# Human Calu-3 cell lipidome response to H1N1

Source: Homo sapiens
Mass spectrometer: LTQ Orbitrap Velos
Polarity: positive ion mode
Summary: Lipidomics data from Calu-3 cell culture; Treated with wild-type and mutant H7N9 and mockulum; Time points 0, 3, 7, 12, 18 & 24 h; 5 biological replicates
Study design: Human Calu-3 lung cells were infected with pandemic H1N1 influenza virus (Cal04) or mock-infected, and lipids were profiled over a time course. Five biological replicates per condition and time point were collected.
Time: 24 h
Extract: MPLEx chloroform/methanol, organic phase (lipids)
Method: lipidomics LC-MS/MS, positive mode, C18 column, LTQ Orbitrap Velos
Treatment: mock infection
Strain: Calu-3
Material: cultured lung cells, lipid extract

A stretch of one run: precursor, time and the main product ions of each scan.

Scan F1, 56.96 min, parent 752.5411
91.0531:973 93.0686:999 95.0843:859 105.0685:738 107.0841:689 119.0841:831 133.0994:621 266.2803:706 267.2840:607 388.2876:736

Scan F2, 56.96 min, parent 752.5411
159.1449:193 284.3166:266 364.4459:142 414.4803:136 448.8843:132 467.4374:226 611.5570:172 627.7379:999 708.6785:375 733.6680:953

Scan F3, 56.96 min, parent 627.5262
91.0531:245 93.0688:141 95.0844:382 105.0686:192 109.0998:233 119.0841:284 133.0994:212 203.1765:240 341.3007:999 627.5255:356

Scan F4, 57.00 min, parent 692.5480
182.8913:285 339.2627:999 351.1017:513 368.2080:475 374.3597:865 395.3052:293 426.0575:987 510.1572:224 576.7708:280

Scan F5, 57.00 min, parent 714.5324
95.0843:61 121.0996:50 292.2955:59 311.2541:57 325.2694:999 337.2693:427 339.2846:411 376.2559:65 378.2714:74 390.2717:158

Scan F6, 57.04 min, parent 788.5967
183.9727:999 184.9992:308 185.9956:121

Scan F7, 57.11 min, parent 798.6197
184.0023:999 185.0083:200 186.0479:118 496.3698:66 739.4052:602 755.7251:102 765.8971:99

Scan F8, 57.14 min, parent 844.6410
184.1176:488 219.2380:176 473.2296:171 550.6079:154 639.6918:401 657.5656:261 746.7355:335 784.6342:237 785.6343:999 844.6404:164

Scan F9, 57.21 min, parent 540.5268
284.2191:62 288.0072:112 302.3307:185 346.4297:88 413.4040:68 518.3107:346 522.6544:999

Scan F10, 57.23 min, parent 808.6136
184.0417:160 625.5959:198 628.7815:88 749.6053:999

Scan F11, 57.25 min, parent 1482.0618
719.7167:494 720.8015:716 721.6498:622 760.6140:885 761.6814:999 763.6044:437 775.6079:366 1116.8767:459 1319.7664:460 1462.1232:394

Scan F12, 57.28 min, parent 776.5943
184.0306:999 185.0225:226 186.0953:102 387.3170:186 390.2982:713 591.6074:71 758.7224:153

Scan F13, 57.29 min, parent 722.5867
184.0707:999 185.0743:250 186.0750:107

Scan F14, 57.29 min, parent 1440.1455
718.8171:213 719.6975:375 720.6445:999 721.7168:356 722.7452:93 732.7709:64 734.7556:137 902.7743:81 903.8763:48 1380.3174:57

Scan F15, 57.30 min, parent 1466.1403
718.6583:131 719.6728:144 720.6251:808 721.6250:999 722.6141:180 735.6066:121 744.6096:488 745.6261:721 746.6387:336 759.7891:120

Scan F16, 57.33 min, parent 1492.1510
718.6181:876 720.6456:284 721.5854:316 744.6677:286 745.6467:433 746.6382:537 747.6329:286 770.6749:317 771.6694:372 774.6245:999

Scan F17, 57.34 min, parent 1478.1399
718.6221:999 719.8303:188 720.6536:486 732.6469:324 733.6268:227 734.6329:205 744.7420:227 758.6907:766 759.6394:380 760.6448:960

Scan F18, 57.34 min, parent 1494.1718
718.6390:536 719.6589:549 720.6426:889 732.7148:99 733.7031:92 774.6775:999 775.6554:649 788.6459:253 789.7467:100 957.7045:101

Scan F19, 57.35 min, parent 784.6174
184.0659:999 198.1056:129 522.2284:102 579.6307:84 601.7440:62 660.6207:99 724.6733:91 725.5680:602

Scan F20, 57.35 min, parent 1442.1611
720.6208:647 721.6400:999 722.6225:263 734.5686:79 735.6369:167 903.7032:69 904.6102:46 905.7959:42

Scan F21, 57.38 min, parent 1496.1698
720.6469:492 721.6454:999 722.6490:538 774.5984:296 775.6569:605 776.6352:368 789.7643:103 790.6892:110 959.8213:100 1437.3374:110

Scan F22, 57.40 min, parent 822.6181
183.9609:234 457.3819:123 509.6173:165 535.8676:130 537.5580:139 554.3445:124 556.3802:75 639.6764:235 763.6305:999

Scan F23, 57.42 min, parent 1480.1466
718.6610:182 719.6379:187 720.6664:999 721.6613:324 734.7545:260 758.6979:305 759.6814:399 760.6454:654 761.5976:202 774.6670:144

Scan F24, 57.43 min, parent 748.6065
184.0707:999 185.0743:200 186.0750:101

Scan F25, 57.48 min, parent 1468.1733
720.6488:648 721.6466:999 722.6707:619 723.6638:161 735.6656:172 745.6558:127 746.6816:759 747.6805:937 748.6687:518 761.7236:169

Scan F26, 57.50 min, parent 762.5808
184.0556:999 185.0360:138 198.1268:198 266.1754:224 317.0346:57 547.0762:56 561.4932:216 616.6474:159 637.5543:262 739.4645:82

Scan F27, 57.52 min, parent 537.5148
281.2914:245 282.2750:999 299.3016:363

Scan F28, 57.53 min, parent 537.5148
113.1413:71 123.0495:43 127.1691:68 141.1746:114 225.2450:563 257.1695:48 281.3229:999 297.3039:282

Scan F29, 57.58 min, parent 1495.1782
720.6589:417 721.6553:503 746.5998:426 747.6826:980 748.6581:999 749.6672:456 761.6970:172 762.7134:182 774.6721:302 775.7002:331

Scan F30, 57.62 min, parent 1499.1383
721.7062:224 748.6297:258 749.6962:217 752.0087:234 1125.3845:686 1126.4918:669 1127.3951:209 1138.2672:572 1139.0413:999 1139.9446:215

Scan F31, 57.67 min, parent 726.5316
159.8074:364 239.8181:480 349.8856:165 434.3751:224 586.8577:478 634.7371:999 706.2931:803 708.9763:823

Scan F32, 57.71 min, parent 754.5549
95.0842:89 121.0996:100 266.2801:79 267.2835:88 364.2560:141 365.2599:191 366.2633:79 389.2997:486 390.3029:999 391.3058:687

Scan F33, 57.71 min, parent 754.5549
364.3636:999 365.3158:778 366.3733:380 389.2981:280 391.4203:173 465.3745:62 613.7056:62 724.1650:105 735.8158:123 736.7428:370

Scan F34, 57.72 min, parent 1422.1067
360.0151:219 568.8779:188 703.9344:999 734.7961:170 860.9750:143 954.6904:118 1068.7743:321

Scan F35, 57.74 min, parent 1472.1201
720.7594:192 721.7391:417 722.4969:400 723.6909:526 724.7499:458 725.5970:329 748.6899:885 749.7656:999 750.7607:453 763.6127:235

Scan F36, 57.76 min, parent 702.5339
95.0843:174 97.0999:119 109.0997:125 121.0995:108 135.1149:129 149.1302:64 266.2804:294 313.2693:187 339.2844:999 364.2560:167

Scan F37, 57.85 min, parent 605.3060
159.0782:106 213.1607:121 215.1399:275 223.0486:251 243.1709:114 271.2018:581 279.1106:999 297.1209:140 335.1726:448 605.3065:466

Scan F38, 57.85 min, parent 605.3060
240.9818:181 247.3109:277 249.2324:171 265.2917:999 267.2710:339 279.1674:626 335.2190:284 341.2683:232 493.3217:228 549.2430:474

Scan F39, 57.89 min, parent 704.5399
184.0704:539 266.2801:72 267.2832:82 314.2723:112 339.2843:549 340.2878:999 341.2909:629 364.2564:96 365.2589:135 366.2617:85

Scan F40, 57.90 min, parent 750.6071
184.0706:999 185.0741:445 186.0749:441 187.0785:86

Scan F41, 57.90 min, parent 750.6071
184.0107:999 185.0345:665 186.0287:544 187.0674:94 387.4290:43 392.4564:55

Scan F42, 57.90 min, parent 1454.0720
706.6024:219 707.6293:516 720.6629:999 721.5254:228 732.6500:636 734.6906:671 746.7098:381 747.7357:293 748.6530:164 902.5487:186

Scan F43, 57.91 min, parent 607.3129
223.0483:131 224.0517:117 241.0586:82 279.1104:496 280.1138:655 281.1162:359 298.1244:128 344.0845:83 495.1891:83 607.3123:999

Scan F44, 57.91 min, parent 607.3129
279.0392:714 280.0805:956 281.0738:482 298.1338:300 336.1870:280 337.2778:534 494.2704:580 495.3059:999 550.3307:363 551.4100:852

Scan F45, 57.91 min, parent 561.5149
93.0687:272 95.0843:530 97.0636:259 97.0999:253 107.0842:207 109.0998:361 121.0995:401 135.1149:327 279.2644:999 561.5192:152

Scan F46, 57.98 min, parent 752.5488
364.2555:999 389.3166:446 390.2699:134 392.2775:70 734.6602:184

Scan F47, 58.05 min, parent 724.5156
120.9644:242 164.0060:610 184.0705:572 185.0741:226 186.0749:185 279.2643:148 561.5150:226 583.4969:174 681.4722:999 724.5136:304

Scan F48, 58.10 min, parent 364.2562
266.2146:999

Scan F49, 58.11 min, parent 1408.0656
365.4325:210 562.5172:204 704.6067:999 705.5012:390 706.3938:199 926.4404:170 927.1677:92 927.8025:81 928.9170:86 1036.2360:79

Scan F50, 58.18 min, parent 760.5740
184.0782:999 185.0135:157 198.1962:50 292.3358:97 295.3640:151 504.4153:105 632.5121:90

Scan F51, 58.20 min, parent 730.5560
95.0844:84 184.0706:534 292.2958:67 293.2990:105 339.2846:594 340.2879:999 341.2910:587 390.2724:79 391.2749:155 392.2773:100

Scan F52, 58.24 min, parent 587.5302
93.0686:373 95.0843:999 97.0635:319 97.0999:293 107.0840:338 109.0996:689 121.0995:633 123.1150:286 133.0992:244 135.1148:457

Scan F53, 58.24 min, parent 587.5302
161.1904:90 189.1718:71 245.1205:79 264.2600:163 287.1870:355 301.2510:123 305.3429:999 551.5663:188 569.5407:653 570.6712:238

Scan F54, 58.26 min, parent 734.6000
184.1382:247 197.9820:45 292.3245:52 294.3181:441 589.6725:515 609.7339:73 611.5625:999 679.3762:59 716.7029:105

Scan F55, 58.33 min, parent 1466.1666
718.7231:59 719.7852:78 720.6602:770 734.6925:119 746.6141:999 747.6583:100 760.6737:174 903.7983:55 929.6793:75 1407.2700:48

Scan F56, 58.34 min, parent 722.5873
183.9700:999 186.0307:74 283.2260:92 401.2612:102 420.9601:53 703.2821:67

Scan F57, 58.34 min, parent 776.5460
184.0434:114 184.9781:81 186.0779:45 385.2542:324 392.3127:999 591.5979:99 733.5237:45 758.6276:229

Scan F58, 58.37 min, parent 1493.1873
720.6246:104 746.6259:999 747.7169:343 760.6470:155 761.7162:58 772.6345:116 929.6956:93

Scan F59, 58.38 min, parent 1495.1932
721.7233:95 746.6573:490 747.6504:999 748.6522:771 749.6403:205 761.6862:199 762.6662:111 773.6790:130 774.7358:113 930.8156:96

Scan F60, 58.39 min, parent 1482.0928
720.7357:706 721.6661:484 734.6564:999 735.6760:729 736.7745:336 746.6742:895 747.6678:981 748.6569:386 760.7452:394 762.6776:471
